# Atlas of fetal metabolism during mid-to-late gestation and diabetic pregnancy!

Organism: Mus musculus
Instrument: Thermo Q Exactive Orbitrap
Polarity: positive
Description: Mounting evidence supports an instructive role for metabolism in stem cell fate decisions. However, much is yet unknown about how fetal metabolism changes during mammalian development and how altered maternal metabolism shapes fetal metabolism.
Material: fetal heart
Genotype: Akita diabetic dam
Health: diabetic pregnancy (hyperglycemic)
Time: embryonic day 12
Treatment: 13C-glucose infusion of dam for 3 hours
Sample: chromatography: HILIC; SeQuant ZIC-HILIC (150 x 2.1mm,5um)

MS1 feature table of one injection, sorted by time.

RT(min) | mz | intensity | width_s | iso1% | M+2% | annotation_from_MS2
1.36 | 532.356 | 1.8e6 | 15 | 29 | - |
1.36 | 590.361 | 1.5e6 | 12 | - | - |
1.36 | 509.279 | 4.8e5 | 15 | - | - |
1.36 | 328.200 | 3.8e5 | 19 | - | - |
1.41 | 504.324 | 1.5e8 | 19 | 32 | 5 |
1.41 | 654.333 | 5.1e7 | 17 | 36 | 8 |
1.41 | 487.297 | 4.2e6 | 19 | 33 | - |
1.41 | 637.305 | 3.2e6 | 17 | 35 | 9 |
1.41 | 294.861 | 3.2e6 | 17 | 41 | - |
1.41 | 72.703 | 3.1e6 | 17 | - | - |
1.41 | 973.588 | 1.6e6 | 14 | 61 | - |
1.41 | 263.685 | 1.5e6 | 11 | 29 | - |
1.41 | 672.343 | 1.2e6 | 22 | 36 | - |
1.41 | 334.479 | 1.1e6 | 17 | - | - |
1.41 | 292.192 | 1.1e6 | 11 | - | - |
1.41 | 801.554 | 1.1e6 | 22 | 64 | - |
1.41 | 290.189 | 1.0e6 | 11 | 57 | - |
1.41 | 72.815 | 1.0e6 | 17 | - | - |
1.41 | 334.730 | 1.0e6 | 19 | - | - |
1.41 | 362.987 | 9.6e5 | 11 | - | - |
1.41 | 384.582 | 8.0e5 | 11 | 66 | - |
1.41 | 990.615 | 8.0e5 | 17 | 62 | - |
1.41 | 263.935 | 7.3e5 | 11 | - | - |
1.41 | 292.443 | 6.9e5 | 11 | - | - |
1.41 | 836.545 | 6.1e5 | 11 | 52 | - |
1.41 | 702.215 | 5.8e5 | 17 | - | - |
1.41 | 427.265 | 4.4e5 | 14 | - | - |
1.41 | 491.797 | 3.8e5 | 19 | - | - |
1.41 | 324.420 | 3.5e5 | 11 | - | - |
1.41 | 788.543 | 3.3e5 | 17 | - | - |
1.46 | 638.338 | 7.6e6 | 17 | 38 | 8 |
1.46 | 256.851 | 3.7e6 | 17 | 56 | - |
1.46 | 441.788 | 3.3e6 | 19 | 51 | - |
1.46 | 351.244 | 2.9e6 | 17 | 58 | - |
1.46 | 389.254 | 2.8e6 | 17 | 55 | - |
1.46 | 902.581 | 1.8e6 | 17 | 55 | - |
1.46 | 526.362 | 1.7e6 | 19 | 52 | - |
1.46 | 904.591 | 1.6e6 | 22 | 53 | 24 |
1.46 | 832.586 | 1.5e6 | 19 | 50 | - |
1.46 | 434.781 | 1.4e6 | 19 | 58 | - |
1.46 | 583.378 | 9.7e5 | 19 | - | - |
1.46 | 621.310 | 8.9e5 | 22 | - | - |
1.46 | 628.196 | 8.6e5 | 11 | 40 | - |
1.46 | 445.637 | 8.4e5 | 28 | 102 | - |
1.46 | 363.238 | 7.9e5 | 17 | - | - |
1.46 | 350.207 | 7.9e5 | 11 | 31 | - |
1.46 | 554.177 | 7.4e5 | 14 | - | - |
1.46 | 724.529 | 6.1e5 | 27 | 52 | - |
1.46 | 568.458 | 5.9e5 | 19 | - | - |
1.46 | 680.481 | 5.8e5 | 11 | - | - |
1.46 | 483.648 | 5.3e5 | 17 | 92 | - |
1.46 | 764.523 | 4.7e5 | 14 | - | - |
1.46 | 336.568 | 4.7e5 | 25 | - | - |
1.46 | 742.638 | 4.6e5 | 11 | - | - |
1.46 | 750.543 | 4.3e5 | 27 | - | - |
1.46 | 854.571 | 4.2e5 | 14 | - | - |
1.46 | 70.926 | 4.1e5 | 11 | - | - |
1.46 | 357.215 | 4.0e5 | 8 | - | - |
1.46 | 776.234 | 3.9e5 | 14 | - | - |
1.46 | 504.275 | 3.8e5 | 14 | - | - |
1.46 | 576.872 | 3.8e5 | 11 | - | - |
1.50 | 502.317 | 4.1e7 | 19 | 30 | - |
1.50 | 452.322 | 1.3e7 | 19 | 22 | 4 |
1.50 | 768.570 | 1.1e7 | 19 | 51 | 17 |
1.50 | 300.199 | 6.3e6 | 22 | 34 | - |
1.50 | 918.578 | 6.1e6 | 19 | 55 | 18 |
1.50 | 384.772 | 6.1e6 | 22 | 45 | - |
1.50 | 419.316 | 6.1e6 | 17 | 26 | - |
1.50 | 485.290 | 5.8e6 | 19 | 36 | - |
1.50 | 806.570 | 4.4e6 | 22 | 48 | - |
1.50 | 784.586 | 4.0e6 | 22 | 42 | - |
1.50 | 808.585 | 3.3e6 | 25 | 47 | - |
1.50 | 391.285 | 2.5e6 | 19 | 27 | - |
1.50 | 310.311 | 2.4e6 | 27 | 20 | - |
1.50 | 338.342 | 2.4e6 | 25 | 23 | - |
1.50 | 756.555 | 2.4e6 | 22 | 36 | - |
1.50 | 916.563 | 1.9e6 | 16 | 61 | - |
1.50 | 780.555 | 1.3e6 | 22 | 63 | - |
1.50 | 834.601 | 1.2e6 | 22 | 61 | - |
1.50 | 830.571 | 1.1e6 | 19 | 65 | - |
1.50 | 540.427 | 1.1e6 | 19 | 37 | - |
1.50 | 706.538 | 6.6e5 | 27 | 63 | - |
1.50 | 748.528 | 6.6e5 | 22 | - | - |
1.50 | 754.539 | 5.9e5 | 22 | 53 | - |
1.50 | 85.396 | 5.7e5 | 16 | - | - |
1.50 | 900.566 | 5.7e5 | 19 | - | - |
1.50 | 714.606 | 5.6e5 | 27 | - | - |
1.50 | 804.554 | 5.2e5 | 22 | - | - |
1.50 | 740.523 | 5.0e5 | 17 | - | - |
1.50 | 744.556 | 4.5e5 | 11 | - | - |
1.50 | 463.783 | 4.3e5 | 17 | - | - |
1.50 | 322.194 | 4.3e5 | 22 | - | - |
1.50 | 415.342 | 3.8e5 | 27 | - | - |
1.50 | 752.559 | 3.7e5 | 14 | - | - |
1.50 | 438.380 | 3.7e5 | 11 | - | - |
1.50 | 86.952 | 3.6e5 | 14 | - | - |
1.50 | 498.804 | 3.4e5 | 17 | - | - |
1.50 | 544.363 | 3.3e5 | 14 | - | - |
1.55 | 782.570 | 7.6e6 | 22 | 51 | - |
1.55 | 758.570 | 6.8e6 | 25 | 45 | - | PC 34:2, C42H80NO8P [M+H]+
